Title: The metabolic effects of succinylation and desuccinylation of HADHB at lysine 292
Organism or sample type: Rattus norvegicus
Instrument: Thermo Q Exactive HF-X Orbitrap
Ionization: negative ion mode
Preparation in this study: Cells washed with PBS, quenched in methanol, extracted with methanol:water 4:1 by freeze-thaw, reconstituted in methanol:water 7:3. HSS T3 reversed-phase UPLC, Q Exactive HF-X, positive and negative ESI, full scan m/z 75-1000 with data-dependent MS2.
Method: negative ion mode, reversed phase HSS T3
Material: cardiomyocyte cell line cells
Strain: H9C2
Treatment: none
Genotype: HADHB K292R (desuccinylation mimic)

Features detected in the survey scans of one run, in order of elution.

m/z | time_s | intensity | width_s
350.1080 | 358 | 1.6e6 | 11
511.2269 | 359 | 5.2e6 | 5
118.9258 | 359 | 4.5e6 | 53
91.6280 | 359 | 4.4e6 | 3
91.7359 | 359 | 4.2e6 | 3
205.9014 | 359 | 4.1e6 | 3
529.2422 | 359 | 4.1e6 | 5
407.2793 | 359 | 3.8e6 | 5
103.0760 | 359 | 3.2e6 | 5
512.2335 | 359 | 3.1e6 | 5
120.0374 | 359 | 3.1e6 | 313
206.1525 | 359 | 3.0e6 | 3
99.9247 | 359 | 2.5e6 | 20
820.5975 | 359 | 2.4e6 | 5
187.1333 | 359 | 2.3e6 | 9
191.0187 | 359 | 2.0e6 | 11
185.0809 | 359 | 1.0e6 | 6
501.3343 | 360 | 2.7e6 | 5
408.2828 | 360 | 1.8e6 | 6
571.2876 | 360 | 1.5e6 | 33
133.0647 | 360 | 2.0e6 | 5
151.0248 | 360 | 1.3e6 | 35
129.0909 | 360 | 1.2e6 | 15
249.1130 | 361 | 3.5e6 | 5
469.2629 | 361 | 2.9e6 | 7
531.2606 | 361 | 2.0e6 | 5
507.2913 | 361 | 1.8e6 | 8
96.9648 | 362 | 1.5e6 | 9
89.0266 | 362 | 1.2e6 | 9
153.8676 | 363 | 3.5e6 | 71
265.1652 | 363 | 2.5e6 | 5
155.8647 | 363 | 2.3e6 | 58
619.2855 | 363 | 2.3e6 | 25
311.2113 | 363 | 2.2e6 | 2
144.5640 | 363 | 2.2e6 | 3
201.1484 | 363 | 2.1e6 | 7
239.1643 | 363 | 2.4e6 | 5
299.0803 | 363 | 1.8e6 | 5
229.1434 | 363 | 1.7e6 | 7
426.0215 | 363 | 1.2e6 | 12
